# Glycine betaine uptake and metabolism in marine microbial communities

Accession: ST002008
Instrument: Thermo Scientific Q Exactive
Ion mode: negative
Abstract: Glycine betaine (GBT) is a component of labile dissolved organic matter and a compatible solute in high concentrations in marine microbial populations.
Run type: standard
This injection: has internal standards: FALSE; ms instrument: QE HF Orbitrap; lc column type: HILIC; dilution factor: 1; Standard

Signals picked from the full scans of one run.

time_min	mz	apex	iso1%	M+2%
2.68	93.000	4.3e5	-	-
2.68	143.070	4.1e5	-	-
2.68	159.102	3.8e5	-	-
2.68	157.086	3.4e5	-	-
2.68	183.102	3.2e5	-	-
2.68	169.086	1.9e5	-	-
2.68	60.979	1.9e5	-	-
2.68	72.992	1.5e5	-	-
2.68	173.082	1.3e5	-	-
2.68	184.007	1.1e5	-	-
2.70	187.097	3.1e5	-	-
2.70	61.998	1.9e5	-	-
2.70	185.082	1.7e5	-	-
2.70	88.987	1.2e5	-	-
2.71	101.060	6.8e5	-	-
2.71	288.157	1.6e5	-	-
2.73	210.059	2.0e5	-	-
2.73	115.003	1.8e5	-	-
2.73	118.917	1.4e5	-	-
2.74	91.029	5.3e5	-	-
2.74	121.051	4.7e5	-	-
2.74	130.040	4.2e5	-	-
2.74	157.051	3.8e5	-	-
2.74	171.067	3.7e5	-	-
2.74	118.040	3.5e5	-	-
2.74	163.062	3.0e5	-	-
2.74	148.051	2.8e5	-	-
2.74	186.078	2.2e5	-	-
2.74	122.035	1.9e5	-	-
2.74	87.008	1.8e5	-	-
2.74	280.983	1.5e5	-	-
2.74	89.023	1.4e5	-	-
2.76	209.045	5.8e5	-	-
2.76	61.004	3.4e5	-	-
2.76	90.970	3.0e5	-	-
2.76	136.051	2.4e5	-	-
2.76	164.035	1.6e5	-	-
2.77	357.062	3.4e5	-	-
2.79	74.993	3.8e5	-	-
2.79	228.079	1.9e5	-	-
2.79	95.024	1.2e5	-	-
2.80	138.910	1.1e5	-	-
2.82	157.015	3.2e5	-	-
2.82	180.957	2.1e5	-	-
2.85	61.027	3.7e5	-	-
2.85	216.854	1.2e5	-	-
2.85	80.916	1.1e5	-	-
2.86	143.915	2.5e5	-	-
2.88	214.080	1.6e5	-	-
2.89	115.003	3.0e5	-	-
2.89	101.023	1.8e5	-	-
2.89	136.891	1.6e5	-	-
2.89	63.999	1.5e5	-	-
2.89	88.987	1.3e5	-	-
2.91	61.036	2.4e5	-	-
2.91	228.075	2.0e5	-	-
2.91	184.007	1.1e5	-	-
2.92	60.870	6.7e5	-	-
2.92	118.040	4.3e5	-	-
2.92	121.051	4.3e5	-	-
2.92	105.045	3.8e5	-	-
2.92	133.051	3.2e5	-	-
2.92	157.051	2.8e5	-	-
2.92	186.078	2.6e5	-	-
2.92	138.019	1.2e5	-	-
2.92	92.049	9.4e4	-	-
2.94	246.930	1.3e5	-	-
2.96	60.966	5.0e5	-	-
2.96	114.018	1.4e5	-	-
2.97	60.967	6.7e5	-	-
2.97	145.051	6.4e5	-	-
2.97	82.040	6.0e5	-	-
2.97	92.024	5.4e5	-	-
2.97	120.056	4.2e5	-	-
2.97	134.035	4.0e5	-	-
2.97	148.051	3.7e5	-	-
2.97	163.062	3.5e5	-	-
2.97	82.029	3.3e5	-	-
2.97	123.055	3.2e5	-	-
2.97	81.045	2.7e5	-	-
2.97	162.067	2.4e5	-	-
2.97	111.055	2.4e5	-	-
2.97	124.051	2.2e5	-	-
2.97	95.024	2.2e5	-	-
2.97	110.035	2.0e5	-	-
2.97	96.056	1.8e5	-	-
2.97	99.019	1.7e5	-	-
2.97	138.066	1.5e5	-	-
2.97	123.901	1.2e5	-	-
2.99	61.027	3.0e5	-	-
2.99	72.008	1.9e5	-	-
3.02	180.989	1.5e5	-	-
3.05	118.926	2.0e5	-	-
3.06	121.028	5.1e5	-	-
3.08	105.935	1.9e5	-	-
3.08	111.936	1.1e5	-	-
3.11	60.980	3.1e5	-	-
3.11	103.998	1.6e5	-	-
3.11	224.930	1.0e5	-	-
3.13	228.075	1.4e5	-	-
3.13	214.080	1.1e5	-	-
3.14	68.013	2.2e5	-	-
3.16	122.967	1.8e5	-	-
3.16	157.051	1.5e5	-	-
3.16	227.202	1.3e5	-	-
3.16	216.854	1.2e5	-	-
3.17	61.009	1.5e5	-	-
3.19	100.039	1.2e5	-	-
3.21	184.937	2.8e5	-	-
3.21	281.249	2.2e5	-	-
3.21	125.035	1.1e5	-	-
3.24	228.070	2.5e5	-	-
3.24	280.983	1.4e5	-	-
3.25	157.086	1.2e5	-	-
3.27	60.979	2.6e5	-	-
3.27	171.102	1.8e5	-	-
3.27	227.201	1.4e5	-	-
3.28	61.998	2.1e5	-	-
3.35	61.010	1.5e5	-	-
3.35	138.910	1.2e5	-	-
3.36	60.967	5.5e5	-	-
3.36	103.998	1.5e5	-	-
3.36	138.940	1.3e5	-	-
3.39	61.005	2.4e5	-	-
3.39	101.023	1.6e5	-	-
3.41	164.035	1.4e5	-	-
3.42	331.000	9.2e4	-	-
3.44	60.974	1.5e5	-	-
3.44	143.070	1.4e5	-	-
3.46	121.051	6.2e5	-	-
3.46	130.040	5.3e5	-	-
3.46	131.035	4.5e5	-	-
3.46	133.051	4.4e5	-	-
3.46	60.967	3.7e5	-	-
3.46	163.062	3.3e5	-	-
3.46	186.078	3.3e5	-	-
3.46	92.024	2.4e5	-	-
3.46	162.067	1.9e5	-	-
3.46	81.045	1.5e5	-	-
3.47	109.040	6.8e5	-	-
3.47	91.029	6.6e5	-	-
3.47	145.051	6.2e5	-	-
3.47	105.045	5.8e5	-	-
3.47	171.067	5.5e5	-	-
3.47	134.035	4.0e5	-	-
3.47	136.051	3.6e5	-	-
3.47	159.067	3.5e5	-	-
3.47	123.055	3.1e5	-	-
3.47	148.051	3.0e5	-	-
3.47	125.035	1.6e5	-	-
3.49	60.967	3.7e5	-	-
3.49	72.992	1.6e5	-	-
3.49	178.902	1.2e5	-	-
3.50	133.991	1.8e5	-	-
3.52	136.948	1.7e5	-	-
3.52	111.936	1.3e5	-	-
3.53	117.018	2.0e5	-	-
3.53	63.999	1.8e5	-	-
3.53	280.983	1.6e5	-	-
3.53	187.097	1.2e5	-	-
3.53	114.019	1.1e5	-	-
3.55	154.087	1.3e5	-	-
3.57	205.159	4.3e5	-	-
3.58	138.019	1.8e5	-	-
3.58	138.910	1.2e5	-	-
3.61	132.056	5.9e5	-	-
3.61	134.035	2.5e5	-	-
3.61	157.051	2.3e5	-	-
3.61	133.051	1.8e5	-	-
3.66	60.870	6.7e5	-	-
3.66	60.967	3.7e5	-	-
3.66	61.036	2.7e5	-	-
3.67	123.901	1.4e5	-	-
3.67	164.034	1.4e5	-	-
3.69	61.991	1.4e5	-	-
3.69	214.081	1.3e5	-	-
3.71	228.063	2.0e5	-	-
3.71	76.969	1.2e5	-	-
3.72	213.073	1.5e5	-	-
3.72	143.915	1.4e5	-	-
3.72	171.102	1.4e5	-	-
3.72	140.965	1.1e5	-	-
3.77	158.007	2.0e5	-	-
3.77	63.999	1.6e5	-	-
3.78	150.066	2.4e5	-	-
3.78	336.328	1.3e5	-	-
3.80	60.967	4.6e5	-	-
3.80	61.027	3.5e5	-	-
3.80	224.930	1.2e5	-	-
3.82	145.051	5.4e5	-	-
3.82	91.029	5.1e5	-	-
3.82	92.024	3.5e5	-	-
3.82	120.056	3.1e5	-	-
3.82	105.045	2.6e5	-	-
3.82	81.045	2.3e5	-	-
3.82	107.024	2.0e5	-	-
3.82	122.035	2.0e5	-	-
3.82	159.067	1.9e5	-	-
3.83	121.051	2.9e5	-	-
3.88	110.975	3.7e5	-	-
3.88	130.040	2.3e5	-	-
3.88	101.023	1.2e5	-	-
3.89	132.056	5.7e5	-	-
3.89	100.039	1.4e5	-	-
3.89	157.051	1.4e5	-	-
3.89	290.902	9.6e4	-	-
3.91	65.013	3.6e5	-	-
3.91	148.051	2.3e5	-	-
3.91	163.062	2.0e5	-	-
3.91	281.249	1.2e5	-	-
3.91	111.936	1.0e5	-	-
3.93	228.059	2.0e5	-	-
3.93	114.019	1.3e5	-	-
3.94	60.947	2.5e5	-	-
3.94	140.965	1.3e5	-	-
3.96	65.997	2.1e5	-	-
3.96	111.055	1.9e5	-	-
4.00	61.002	6.7e5	-	-
4.02	178.902	1.1e5	-	-
4.04	82.953	2.3e5	-	-
4.04	60.974	1.8e5	-	-
4.07	137.035	2.0e5	-	-
4.07	61.010	1.7e5	-	-
4.07	187.097	1.0e5	-	-
4.08	60.967	4.4e5	-	-
4.08	68.013	2.2e5	-	-
4.08	227.202	1.7e5	-	-
4.08	118.926	1.5e5	-	-
4.08	246.930	1.5e5	-	-
4.10	101.023	1.0e5	-	-
4.11	339.904	4.9e5	-	-
4.11	72.008	1.6e5	-	-
4.11	100.039	1.1e5	-	-
4.13	143.071	1.0e5	-	-
4.14	61.004	2.6e5	-	-
4.14	157.086	1.3e5	-	-
4.14	143.915	1.2e5	-	-
4.14	154.087	1.1e5	-	-
4.16	145.051	4.1e5	-	-
4.16	118.040	3.2e5	-	-
4.16	120.056	2.9e5	-	-
4.16	136.051	2.7e5	-	-
4.16	134.035	2.5e5	-	-
4.16	171.067	2.3e5	-	-
4.16	159.067	1.4e5	-	-
4.16	99.019	1.1e5	-	-
4.18	80.011	2.2e5	-	-
4.18	210.059	1.6e5	-	-
4.18	157.051	1.6e5	-	-
4.18	93.045	1.2e5	-	-
4.19	228.055	1.9e5	-	-
4.19	224.930	1.2e5	-	-
4.21	89.023	1.1e5	-	-
4.21	228.070	1.1e5	-	-
4.22	213.073	1.6e5	-	-
4.24	171.102	9.7e4	-	-
4.29	239.140	1.3e5	-	-
4.29	178.902	1.1e5	-	-
4.30	280.983	1.3e5	-	-
4.30	331.000	9.6e4	-	-
4.30	180.989	8.9e4	-	-
4.32	60.967	5.6e5	-	-
4.32	61.027	3.7e5	-	-
4.32	101.023	1.3e5	-	-
4.32	246.930	8.8e4	-	-
4.33	188.939	2.2e5	-	-
4.35	123.901	2.1e5	-	-
4.36	61.036	2.4e5	-	-
4.38	61.998	1.9e5	-	-
4.38	87.008	1.5e5	-	-
4.38	100.039	9.3e4	-	-
4.41	63.999	1.8e5	-	-
4.41	76.969	1.5e5	-	-
4.44	336.328	1.3e5	-	-
4.44	239.140	1.1e5	-	-
4.46	92.024	6.1e5	-	-
4.46	136.051	3.2e5	-	-
4.46	138.066	3.0e5	-	-
4.46	150.066	2.6e5	-	-
4.46	118.040	2.5e5	-	-
4.46	171.067	2.5e5	-	-
4.46	99.019	2.1e5	-	-
4.46	147.067	2.1e5	-	-
4.46	72.992	1.3e5	-	-
4.47	91.029	6.5e5	-	-
4.47	82.029	4.2e5	-	-
4.47	68.013	4.1e5	-	-
4.47	123.055	3.7e5	-	-
4.47	105.045	3.6e5	-	-
4.47	134.035	3.6e5	-	-
4.47	81.045	3.6e5	-	-
4.47	111.055	3.5e5	-	-
4.47	163.062	3.2e5	-	-
4.47	148.051	3.1e5	-	-
4.47	133.051	2.8e5	-	-
4.47	121.051	2.7e5	-	-
4.47	130.040	2.1e5	-	-
4.47	124.051	1.9e5	-	-
4.47	129.091	1.9e5	-	-
4.47	95.024	1.8e5	-	-
4.47	114.019	1.7e5	-	-
4.50	102.055	1.3e5	-	-
4.52	96.008	1.8e5	-	-
4.55	228.932	1.9e5	-	-
4.55	178.902	1.1e5	-	-
4.55	331.000	1.1e5	-	-
4.57	164.035	1.9e5	-	-
4.58	215.837	1.6e5	-	-
4.58	166.957	1.1e5	-	-
4.60	84.008	2.5e5	-	-
4.60	61.005	2.5e5	-	-
4.60	281.249	2.4e5	-	-
4.60	61.010	1.6e5	-	-
4.60	138.019	1.4e5	-	-
4.61	293.176	3.3e5	-	-
4.66	136.947	1.4e5	-	-
4.66	210.059	1.3e5	-	-
4.68	213.073	1.5e5	-	-
4.68	129.055	9.5e4	-	-
4.69	60.967	5.8e5	-	-
4.69	61.027	4.0e5	-	-
4.69	88.003	1.9e5	-	-
4.69	115.003	1.2e5	-	-
4.69	118.926	9.2e4	-	-
4.71	157.086	1.3e5	-	-
4.74	61.983	1.8e5	-	-
4.74	63.991	1.5e5	-	-
4.74	211.946	1.5e5	-	-
4.74	336.328	1.2e5	-	-
4.76	161.913	2.3e5	-	-
4.76	228.051	2.2e5	-	-
4.79	60.967	6.6e5	-	-
4.79	91.029	5.3e5	-	-
4.79	68.013	3.4e5	-	-
4.79	65.013	3.1e5	-	-
4.79	96.056	1.6e5	-	-
4.80	111.055	2.1e5	-	-
4.80	61.005	2.0e5	-	-
4.80	103.998	1.6e5	-	-
4.80	102.055	9.9e4	-	-
4.82	61.017	6.5e5	-	-
4.82	63.999	1.5e5	-	-
4.83	118.040	2.3e5	-	-
4.83	123.055	2.2e5	-	-
4.83	171.067	2.2e5	-	-
4.83	133.051	1.9e5	-	-
4.83	131.035	1.7e5	-	-
4.83	159.067	1.4e5	-	-
4.83	157.051	1.3e5	-	-
4.83	269.249	1.1e5	-	-
4.85	239.140	8.9e4	-	-
4.87	129.091	1.7e5	-	-
4.88	116.933	4.3e5	-	-
4.88	82.029	2.6e5	-	-
4.88	154.087	1.7e5	-	-
4.90	115.003	1.1e5	-	-
4.91	115.039	2.6e5	-	-
4.91	101.023	2.0e5	-	-
4.94	76.969	1.3e5	-	-
4.94	214.080	1.3e5	-	-
4.96	60.967	5.5e5	-	-
4.96	60.957	2.6e5	-	-
4.96	193.050	2.0e5	-	-
4.98	61.027	2.6e5	-	-
4.99	74.990	1.4e5	-	-
4.99	87.008	1.4e5	-	-
5.01	336.328	1.4e5	-	-
5.02	215.074	1.3e5	-	-
5.08	60.957	3.9e5	-	-
5.08	228.046	2.1e5	-	-
5.10	123.901	1.4e5	-	-
5.13	214.080	1.1e5	-	-
5.15	61.027	4.0e5	-	-
5.15	136.051	1.9e5	-	-
5.15	246.930	1.5e5	-	-
5.18	122.035	8.1e4	-	-
5.19	61.036	2.9e5	-	-
5.19	150.066	1.7e5	-	-
5.19	95.024	8.7e4	-	-
5.19	124.051	8.1e4	-	-
5.21	215.074	1.4e5	-	-
5.22	87.008	1.5e5	-	-
5.24	92.024	1.6e5	-	-
5.27	132.056	6.0e5	-	-
5.27	120.056	4.1e5	-	-
5.27	145.051	4.0e5	-	-
5.27	118.040	3.5e5	-	-
5.27	94.029	1.8e5	-	-
5.27	171.102	1.2e5	-	-
5.27	280.265	1.2e5	-	-
5.27	109.941	1.0e5	-	-
5.30	228.041	2.2e5	-	-
5.30	61.005	1.8e5	-	-
5.32	194.905	2.6e5	-	-
5.32	61.010	2.2e5	-	-
5.33	134.035	1.8e5	-	-
5.35	60.967	3.6e5	-	-
5.35	159.067	1.3e5	-	-
5.35	140.965	1.3e5	-	-
5.37	96.008	1.4e5	-	-
